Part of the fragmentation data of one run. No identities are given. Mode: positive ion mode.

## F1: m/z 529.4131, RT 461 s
128.9333	22
133.1022	35
178.0939	21
200.1454	14
203.1412	19
283.7618	17
334.8770	27
442.3758	16
468.2626	22
482.3683	24
527.3556	17
527.3945	20
527.8447	31
529.4061	100

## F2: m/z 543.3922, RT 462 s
95.0915	7
200.9515	15
206.8743	8
283.1017	13
294.0627	8
307.2554	8
353.2757	11
379.9666	10
439.2000	8
466.1847	9
475.3091	8
494.9651	7
498.3628	9
543.3863	100

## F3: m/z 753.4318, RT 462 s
94.0678	21
371.2454	14
647.4301	12
671.0587	15
685.4318	100
686.4331	33
692.4206	22
694.3641	15
695.3600	20
709.3708	37
710.3774	42
711.3754	57
712.3815	30
751.5029	13

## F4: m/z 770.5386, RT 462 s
92.0555	18
108.0815	100
109.0745	48
157.1345	18
277.9216	17
383.1314	20
389.2210	21
405.6789	20
415.0204	18
495.2678	28
551.3177	21
685.4316	44
725.3613	19
727.3903	24

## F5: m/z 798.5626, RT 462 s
134.1026	9
136.1120	100
137.1066	33
138.0872	10
439.2237	9
495.2555	12
496.2723	9
544.3419	9
552.3328	9
685.4389	26
686.4489	10
755.3531	14
795.5561	12
796.5385	11

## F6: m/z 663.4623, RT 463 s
251.0453	10
307.1086	7
327.0781	27
328.0809	7
383.1400	70
384.1430	17
439.2025	71
440.2057	23
495.2652	100
496.2679	34
551.3277	41
552.3295	14
607.3912	11
608.3945	7

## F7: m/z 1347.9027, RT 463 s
685.4352	100
686.4391	40
687.4389	10

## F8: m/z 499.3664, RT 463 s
174.1243	72
224.9799	65
284.2451	74
286.8213	58
320.8520	67
334.1966	65
335.2344	60
347.2232	82
385.2538	63
441.2759	68
469.5474	98
471.3821	100
480.3389	53
497.8436	91

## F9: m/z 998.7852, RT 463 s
337.2266	32
338.1986	31
338.2525	31
439.2020	58
495.2609	95
496.2614	59
551.3223	48
552.3285	48
607.3915	97
608.3914	52
663.4425	100
664.4532	34
685.4268	41
686.4207	35

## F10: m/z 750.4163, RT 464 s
121.0506	21
493.3330	20
521.2433	31
607.3795	37
680.8600	18
685.4376	100
686.4405	86
693.3474	39
694.3619	36
709.3735	98
710.3710	62
711.3762	78
712.3778	29
713.3684	22

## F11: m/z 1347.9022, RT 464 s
685.4363	100
686.4384	42
687.4418	11

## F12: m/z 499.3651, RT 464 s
140.1414	22
177.1551	25
195.1483	18
204.9069	25
265.1840	23
360.1702	20
369.2084	29
431.3897	33
441.2007	23
441.2342	21
442.3260	31
479.3101	19
497.2842	21
499.3601	100

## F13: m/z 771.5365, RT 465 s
94.0542	15
98.0804	18
106.0638	16
108.0800	100
109.0788	30
181.0037	18
394.2637	16
439.1881	17
495.2636	19
607.3884	17
685.4315	54
686.4355	19
687.4305	18
727.3877	24

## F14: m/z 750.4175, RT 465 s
495.2597	15
535.2698	14
638.2792	17
647.4266	18
685.4370	100
686.3188	17
686.4310	20
692.4141	24
700.2111	15
709.3793	91
710.3810	48
711.3760	72
712.3754	18
746.4978	21

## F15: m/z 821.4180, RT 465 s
115.0801	22
146.0960	24
157.0759	26
158.0934	76
160.0823	21
161.1066	60
162.1269	40
197.1050	21
685.4277	100
686.4335	55
686.5065	26
687.4343	36
756.9971	21
818.1985	24

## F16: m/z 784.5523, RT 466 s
106.0672	4
107.0722	10
122.0965	100
123.0955	23
124.0862	14
125.0915	4
439.1969	4
483.5324	2
495.2657	14
496.2625	6
551.3209	6
552.3315	3
607.3960	3
685.4388	3

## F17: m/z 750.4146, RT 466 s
219.1046	13
324.1542	16
593.3671	15
621.4179	14
685.4320	100
686.4368	50
691.4121	20
692.4078	20
693.3463	24
694.3589	17
709.3762	99
710.3762	39
711.3799	88
712.3791	13

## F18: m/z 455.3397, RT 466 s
137.1369	18
222.1229	11
226.7595	16
267.9751	11
385.2261	5
394.2672	24
396.6736	22
412.2072	14
427.6603	6
455.3348	100

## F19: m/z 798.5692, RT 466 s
133.0785	31
134.0960	16
136.1120	100
137.1084	35
138.0825	17
449.3056	17
590.0700	17
608.3917	27
685.3694	15
687.4466	17
754.0092	16
794.5341	16
795.5531	29
796.5677	19

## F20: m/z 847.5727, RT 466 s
184.1230	34
185.1131	79
186.1221	44
187.0854	20
187.1269	22
188.1055	36
190.1523	21
342.9930	20
495.8201	21
663.4496	28
685.4326	100
686.4449	60
687.4575	24
721.3819	26

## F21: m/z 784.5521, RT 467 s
107.0746	4
122.0971	100
123.0966	12
124.0876	21
327.0794	3
383.1465	3
439.1987	10
495.2591	12
496.2632	7
551.3284	4
552.3557	2
607.3878	3
608.3858	2
685.4296	3

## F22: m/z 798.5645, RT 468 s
63.9430	13
110.9690	14
133.0739	16
136.0206	14
136.1122	100
137.1102	60
138.1020	15
205.1006	16
439.2043	26
496.2622	14
662.8456	17
685.4232	16
686.4072	23
796.5581	25

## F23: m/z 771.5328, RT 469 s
86.0112	30
108.0802	100
109.0775	58
110.0768	31
111.0760	21
199.0098	22
252.8875	23
439.2153	32
449.2177	23
551.3426	25
606.3392	22
607.4003	22
685.4402	41
686.4267	38

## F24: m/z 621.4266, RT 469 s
237.1411	24
277.2289	19
293.2343	20
297.2595	19
311.3056	23
455.1217	19
468.2073	18
519.3654	25
584.5674	18
590.3611	19
598.9420	21
619.3864	31
619.4228	24
621.4179	100

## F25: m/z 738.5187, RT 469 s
178.1101	45
383.1429	69
401.2539	42
439.1548	58
439.2007	63
479.3146	47
495.2602	97
551.3268	90
587.0097	42
607.3996	52
685.4250	55
715.4988	45
724.3904	43
735.4929	100

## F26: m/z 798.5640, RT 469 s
124.0715	10
133.0767	13
134.0952	12
136.1121	100
137.1084	32
198.9648	10
467.2881	10
495.2617	14
685.4473	13
686.4340	14
795.0403	9
795.5303	12
795.5421	10
796.5583	18

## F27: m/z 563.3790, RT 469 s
175.0396	23
236.2715	20
240.9569	29
263.1688	28
282.2705	40
353.1827	24
371.2690	24
374.2971	20
451.4478	24
490.3274	29
561.3087	21
561.3305	50
561.3973	21
563.3762	100

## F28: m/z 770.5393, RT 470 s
108.0810	100
109.0779	31
252.1754	13
359.8752	11
366.0710	12
383.1428	17
427.2281	15
438.2702	15
438.7871	12
534.5464	12
685.4331	37
686.4382	15
701.3776	12
726.3762	24

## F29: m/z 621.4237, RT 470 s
121.0680	59
136.9155	46
163.1538	57
284.8087	47
287.1716	66
311.2840	68
391.8010	41
415.2109	53
533.8012	42
605.3976	46
616.1352	72
618.6177	47
619.3935	100
619.7667	58

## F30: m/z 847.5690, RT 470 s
135.8904	20
184.1032	21
185.0802	21
185.1133	100
186.0801	23
186.1291	35
187.0947	21
189.1065	21
495.2650	26
605.3878	24
659.3291	21
685.4357	50
686.4412	23
687.4418	25

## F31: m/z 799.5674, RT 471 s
54.0851	16
106.0637	18
107.0725	33
133.0723	19
136.1124	100
137.1087	56
138.0918	17
487.7297	17
551.3107	18
557.3839	18
607.4026	18
664.4445	17
796.0327	17
797.3135	17

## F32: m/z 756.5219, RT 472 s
93.9883	23
94.0659	34
247.1247	19
424.2790	23
551.3224	25
612.7698	18
685.4345	100
686.4335	51
692.8963	19
711.3945	20
712.3717	29
713.3789	27
753.4633	25
754.4633	22

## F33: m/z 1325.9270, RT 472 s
253.8150	12
273.8649	13
339.9657	11
384.1443	13
495.2689	67
496.2654	21
517.1755	12
551.3253	67
552.3314	14
607.3931	80
607.4965	13
608.3832	16
663.4500	100
664.4615	20

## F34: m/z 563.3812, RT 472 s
123.1131	43
206.9456	49
218.8099	57
228.8741	41
328.0174	52
346.9740	42
356.1090	41
357.1426	41
407.1750	42
475.2304	47
525.3137	45
546.3444	48
561.3852	100
561.4617	42

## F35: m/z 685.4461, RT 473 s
496.2679	100
497.2757	75

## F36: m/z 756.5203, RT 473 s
93.9614	23
94.0642	52
95.0729	26
439.1915	31
496.2573	32
551.3198	26
685.4365	62
686.4267	37
687.4448	40
712.3777	100
713.3854	31
753.4570	32
753.7740	23
754.4760	34

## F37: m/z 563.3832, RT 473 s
129.9840	82
154.0090	83
184.8853	96
192.8693	93
195.1730	76
256.9067	85
277.1754	76
280.8757	76
282.2684	83
310.3116	83
403.0853	91
434.7191	82
516.2395	93
561.3829	100

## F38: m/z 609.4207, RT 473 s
152.9549	21
188.9560	24
198.9645	21
203.0759	21
224.9886	23
266.9660	21
315.1975	20
436.2351	21
475.5650	21
549.3124	21
606.3613	23
606.8577	21
607.8878	22
609.4162	100

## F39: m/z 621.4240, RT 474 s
267.2685	16
311.2980	14
330.1407	16
356.2183	14
395.2834	18
483.2697	14
501.3707	17
554.3619	15
599.3647	18
618.7266	15
619.3588	14
619.4072	19
619.4517	22
621.4147	100

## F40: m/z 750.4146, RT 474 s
387.2156	8
505.1883	7
653.3118	8
685.4108	12
685.4432	16
686.4302	10
693.3470	31
694.3679	13
695.3513	12
696.3500	7
709.3763	100
710.3821	77
711.3742	53
712.3884	32

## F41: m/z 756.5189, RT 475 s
94.0638	70
94.0849	34
101.0572	56
495.2440	37
495.2794	34
586.2855	31
685.4399	55
686.4421	56
687.4430	37
711.3712	38
712.3806	100
713.3757	50
753.4623	51
754.4703	52

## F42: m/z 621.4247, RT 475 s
129.9885	48
141.9945	52
240.9533	53
242.9657	47
312.2961	58
465.2997	53
553.3735	48
560.1408	49
570.2524	63
577.8823	51
611.5491	52
618.4698	63
619.4137	100
619.4626	48

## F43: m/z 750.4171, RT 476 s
447.1413	8
655.3093	9
685.4243	20
686.4199	9
693.3466	18
694.3604	14
695.3463	10
696.3771	8
709.3803	100
709.4864	7
710.3803	68
711.3802	51
712.3756	26
713.3780	7

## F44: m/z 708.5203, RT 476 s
307.1075	34
327.0680	28
383.1364	58
439.2009	70
440.2007	74
495.2621	100
496.2662	37
497.2724	47
551.3306	64
552.3326	66
607.3932	77
608.3828	27
661.4446	26
706.4815	35

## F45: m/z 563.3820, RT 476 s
158.9585	48
170.0875	49
216.1772	48
229.0701	74
251.0515	53
264.8500	67
274.1782	62
305.0683	63
330.7993	47
358.1480	49
377.1668	48
432.2246	51
520.3810	52
561.3940	100

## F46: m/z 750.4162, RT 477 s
333.0684	6
653.3177	8
654.3328	11
685.4214	13
686.4313	13
693.3483	19
694.3497	7
695.3553	9
696.3474	6
709.3795	100
710.3875	45
711.3768	49
712.3774	15
713.3889	8

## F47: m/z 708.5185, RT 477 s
158.9653	13
159.0640	14
251.0927	13
383.1341	38
439.2035	36
441.2075	14
495.2683	100
551.3298	22
552.3312	18
607.3903	29
608.3885	13
705.0118	13
706.4739	14
706.5285	14

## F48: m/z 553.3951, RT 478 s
80.0080	34
115.9679	30
144.0774	31
147.0405	31
193.1985	31
212.1087	28
226.9455	28
243.1025	31
263.1928	29
313.1808	100
314.1755	38
315.1709	38
550.6252	41
551.3408	36

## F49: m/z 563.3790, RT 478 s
94.0685	41
128.9605	54
165.0228	41
252.8746	46
268.2687	41
273.1611	42
359.8831	41
380.9025	43
476.7034	44
495.3110	43
521.3854	41
557.0039	47
560.6927	46
561.3992	100

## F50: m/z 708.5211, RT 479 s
184.8856	32
233.1673	28
235.1103	25
303.1424	27
311.9590	34
383.1504	35
439.2060	72
466.8085	25
495.2710	73
551.3311	100
607.3853	36
669.4506	32
706.4849	32
706.9215	25

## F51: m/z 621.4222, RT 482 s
143.0852	22
207.0146	17
231.1866	15
260.0586	16
283.7752	16
343.2843	20
358.1631	26
390.2661	21
409.1402	16
439.8509	17
618.8357	21
619.2516	17
619.4302	22
621.4188	100

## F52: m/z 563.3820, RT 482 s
53.9959	71
158.9660	60
184.8826	61
187.9479	75
190.1261	58
248.9054	62
273.1707	62
282.2738	58
282.8104	58
309.3347	89
329.2049	68
560.8054	60
561.3533	64
561.4037	100

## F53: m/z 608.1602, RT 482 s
108.9195	53
142.9418	41
152.9578	86
167.9301	91
168.9371	93
170.9376	72
186.9502	74
191.0475	49
196.9704	61
198.9645	43
214.9779	100
281.0473	48
367.1534	47
567.1415	43

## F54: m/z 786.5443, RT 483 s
117.0894	16
122.0972	100
123.0953	21
123.0985	25
195.8023	16
253.1059	14
383.1301	16
439.1948	18
456.2815	14
566.2679	14
607.4114	18
670.4307	14
783.5439	15
786.5441	19

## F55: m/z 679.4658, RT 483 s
64.0354	42
223.1270	33
383.1407	37
385.1446	38
439.2030	49
494.6647	32
495.2661	72
496.2549	59
551.3278	78
552.3309	42
607.3908	37
663.4412	32
677.4323	41
679.4609	100

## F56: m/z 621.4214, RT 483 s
115.0738	12
124.0848	12
216.9244	11
240.9908	18
269.1203	13
280.2827	13
312.2544	12
340.3447	16
345.6600	16
506.1380	12
532.8919	12
563.3636	12
619.4073	20
621.4149	100

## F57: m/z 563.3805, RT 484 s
109.1026	17
133.1001	21
163.8413	20
194.1931	19
265.1161	20
282.2852	35
283.2898	18
291.8863	18
304.1657	18
515.3048	18
527.3793	18
545.3741	18
561.3777	30
563.3759	100

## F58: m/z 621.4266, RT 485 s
71.9929	9
119.0858	12
125.0534	9
184.8775	9
403.7497	9
417.0103	9
435.2222	9
481.2820	10
512.7283	9
567.2063	10
601.4434	9
618.3942	10
619.4061	17
621.4196	100

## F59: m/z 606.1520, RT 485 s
122.9347	45
167.9277	78
168.9398	100
185.9411	45
186.9515	48
188.9499	42
196.9713	77
198.9669	64
222.9764	61
247.1349	36
371.2422	41
413.9371	43
414.9531	42
603.4126	81

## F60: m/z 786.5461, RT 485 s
106.0577	24
118.0888	26
122.0968	83
123.1046	26
124.0871	45
217.1473	28
298.7885	25
351.1323	22
399.2313	23
439.2007	26
513.9368	24
525.3472	21
551.3271	35
786.5393	100

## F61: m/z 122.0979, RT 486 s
90.0577	25
91.0426	19
93.0590	18
103.9592	14
106.0673	100
107.0703	77
114.8903	8
119.0706	18
122.0992	57

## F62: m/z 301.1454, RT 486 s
121.9569	20
133.1025	18
135.0453	21
139.0739	24
154.0663	18
170.0905	18
175.0661	18
184.1142	33
184.8880	18
198.1237	21
212.1438	30
212.2364	100
213.1044	22
213.1509	21

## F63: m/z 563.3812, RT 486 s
158.9621	31
175.1214	29
176.1184	30
202.8638	38
226.2149	33
241.1950	29
277.3419	32
287.2128	30
343.1155	29
405.7320	33
409.1589	30
560.4014	31
561.3988	59
563.3744	100

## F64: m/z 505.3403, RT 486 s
107.9685	75
122.1042	75
124.8999	78
143.1617	75
181.0870	70
184.8894	100
321.1341	93
329.2129	76
329.7765	75
333.1209	81
381.2295	78
390.2317	75
435.2391	75
502.3610	75

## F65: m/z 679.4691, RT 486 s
161.0283	55
226.9489	55
341.1055	58
382.7349	70
439.2017	55
466.7962	57
495.2549	81
551.3289	86
608.3705	64
676.4260	67
677.4445	67
677.4832	100
677.5361	77
677.7692	61

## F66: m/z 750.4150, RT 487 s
387.2115	4
487.1705	6
631.4277	5
653.3109	6
654.3144	4
655.3171	7
693.3499	27
694.3445	12
695.3487	14
696.3571	9
709.3792	100
710.3806	50
711.3772	51
712.3817	23

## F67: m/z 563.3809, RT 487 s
90.9759	21
158.9636	17
185.8800	16
197.9664	16
288.7930	17
299.2321	16
409.1541	16
478.7435	20
517.3710	16
539.8009	19
560.3815	17
561.3118	18
561.3905	30
563.3730	100

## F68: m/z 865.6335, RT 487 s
137.1137	68
208.0297	51
226.9485	58
265.9785	59
291.2164	53
475.2790	54
533.0615	55
544.7787	62
613.3524	53
637.4517	55
667.7787	61
764.2808	55
795.5784	100
863.6031	58

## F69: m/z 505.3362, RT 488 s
136.0251	13
150.0898	19
161.1366	13
179.1740	14
184.8860	16
185.8881	13
217.1617	16
243.9006	15
252.8746	16
312.0642	15
328.1838	18
391.3369	14
480.1206	14
505.3361	100

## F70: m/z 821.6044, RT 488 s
125.1378	81
129.9853	79
160.1477	95
214.1309	88
284.9568	74
295.0978	100
313.2044	74
315.1942	98
359.1923	84
364.8538	74
389.7868	76
698.3686	81
753.4796	78
819.9638	76

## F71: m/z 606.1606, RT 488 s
108.9113	42
139.9599	45
167.9260	53
167.9470	52
168.9375	74
186.9470	61
196.9661	100
224.9768	41
235.1651	42
293.0588	69
335.1285	42
357.1846	41
412.9472	45
416.9425	52

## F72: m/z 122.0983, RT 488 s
54.9742	26
92.0476	49
92.0725	11
94.0597	25
97.1186	15
104.0480	26
106.0664	71
106.1066	16
106.1230	12
107.0696	100
108.0756	29
120.0822	31

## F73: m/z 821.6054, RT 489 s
101.0590	13
158.0987	14
158.9618	22
227.0403	12
352.8076	14
372.2655	15
417.2608	15
521.8614	12
534.8631	13
630.9644	15
643.4239	12
808.2975	12
818.5403	15
821.5990	100

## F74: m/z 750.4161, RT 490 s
387.2016	6
523.2217	6
631.4163	9
653.3138	5
655.3057	4
693.3463	26
694.3497	7
695.3464	12
696.3471	5
709.3795	100
710.3832	97
711.3756	63
712.3746	37
713.3901	5

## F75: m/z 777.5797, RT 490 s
107.9661	84
108.0840	78
133.8702	78
133.9761	76
198.1287	72
336.9415	88
352.8006	74
355.0697	76
387.7497	86
393.1455	76
393.2520	88
410.2858	100
524.8353	86
776.0320	81

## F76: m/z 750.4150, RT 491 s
147.1183	4
331.1455	4
413.2708	5
632.4295	4
693.3486	17
694.3521	8
695.3482	8
696.3383	5
709.3801	100
710.3824	49
711.3799	47
712.3821	22
713.3831	4
714.3885	4

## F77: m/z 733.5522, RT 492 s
99.0822	66
172.1105	59
244.0809	52
275.9543	61
277.1392	57
307.1020	73
327.9855	53
354.8637	57
476.1906	63
586.7728	76
713.4711	55
728.4988	55
731.4688	100
731.8117	53

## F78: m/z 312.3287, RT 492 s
124.0869	98
133.0655	67
160.1150	97
197.1210	86
211.1300	70
213.1127	92
227.1584	66
251.1620	69
268.2034	73
273.1314	69
283.1655	72
293.1863	66
299.1392	73
310.2366	100

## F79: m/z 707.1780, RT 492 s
147.0694	69
159.9866	55
186.0835	55
225.0433	56
227.0474	60
233.1792	55
269.9958	56
281.0761	52
318.9970	67
327.0958	57
371.1842	67
395.2718	59
661.4572	60
705.4751	100

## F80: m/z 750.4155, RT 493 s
333.0690	5
413.2646	5
487.1824	3
631.4201	4
653.3107	5
693.3483	18
694.3438	8
695.3409	9
696.3556	5
709.3769	100
710.3788	39
711.3813	41
712.3775	18
713.3800	4

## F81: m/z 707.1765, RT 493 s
95.0429	13
107.9619	14
223.0627	13
267.0077	12
285.0010	12
300.0757	12
324.8063	12
341.9980	12
344.0365	12
361.0323	17
614.0563	12
693.9928	14
705.4719	13
707.1672	100

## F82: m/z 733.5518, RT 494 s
93.0126	18
129.9907	21
269.2012	17
306.8957	18
342.7751	18
357.2629	21
395.2355	17
607.3818	17
679.4206	18
725.7979	17
730.4901	19
730.8110	23
731.1536	20
733.5425	100

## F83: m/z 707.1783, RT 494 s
209.0343	13
223.0674	12
225.0605	20
230.9591	15
252.8706	11
299.0572	12
355.0684	16
359.0705	13
360.0385	20
547.6982	17
618.7597	15
705.4459	15
705.4836	15
707.1708	100

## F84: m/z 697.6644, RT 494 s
149.0403	38
222.9150	35
223.0649	63
225.0478	37
285.0044	52
311.2939	46
339.3159	35
351.7239	33
355.0674	100
359.0271	69
360.3154	70
377.2160	34
431.9090	34
644.6658	37

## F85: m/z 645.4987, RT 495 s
91.0516	66
120.0690	69
138.1289	67
161.1285	70
215.1449	64
284.8114	67
328.2477	70
347.1640	100
391.1975	73
405.8342	70
491.5601	84
545.3879	73
577.3643	63
608.2888	78

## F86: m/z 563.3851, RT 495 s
105.9999	39
131.9105	30
139.0708	32
194.9613	39
277.1781	30
310.3112	30
331.2000	30
339.1730	30
352.2243	30
435.2369	32
518.1121	34
526.7509	30
561.3967	100
561.8223	34

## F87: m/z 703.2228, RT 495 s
129.9893	75
225.0447	100
226.0470	88
267.0015	86
271.9476	71
282.0489	65
285.0161	75
301.0624	58
355.0721	85
356.0611	100
359.8440	58
361.0274	98
701.4646	57
701.5732	58

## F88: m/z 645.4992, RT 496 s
76.0611	6
117.0891	6
192.9465	6
215.0810	6
235.0563	6
306.2754	6
309.2888	6
386.1754	7
406.1716	6
490.0528	6
561.3891	6
642.6116	7
643.6665	6
645.4901	100

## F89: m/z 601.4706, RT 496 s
115.1140	78
161.0251	64
168.9342	58
184.8900	76
214.0868	67
265.1510	57
322.3539	65
517.3627	87
522.4346	61
557.6323	100
576.4329	60
593.0803	68
598.3734	60
599.4605	78

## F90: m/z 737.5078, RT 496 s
101.0831	100
175.1392	86
206.1985	68
265.9716	84
323.1441	70
458.4681	75
461.2296	79
524.3243	77
654.4262	72
664.7721	72
708.4388	86
727.4933	70
734.5200	88
735.9728	98

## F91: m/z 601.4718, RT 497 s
65.8929	13
123.9449	13
129.9885	24
196.9621	15
287.1444	14
329.1721	14
355.1633	16
365.0852	14
502.1551	20
565.0218	15
589.3639	15
599.3651	15
599.5143	22
601.4638	100

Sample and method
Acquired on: maXis
Preparation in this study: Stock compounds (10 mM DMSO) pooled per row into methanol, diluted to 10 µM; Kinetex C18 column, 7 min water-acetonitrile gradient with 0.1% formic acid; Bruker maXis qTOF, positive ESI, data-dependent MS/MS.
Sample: run type: standard; dose: 10 µM; extract: methanol
Project: NIH Pharmacologically Active Library
Accession: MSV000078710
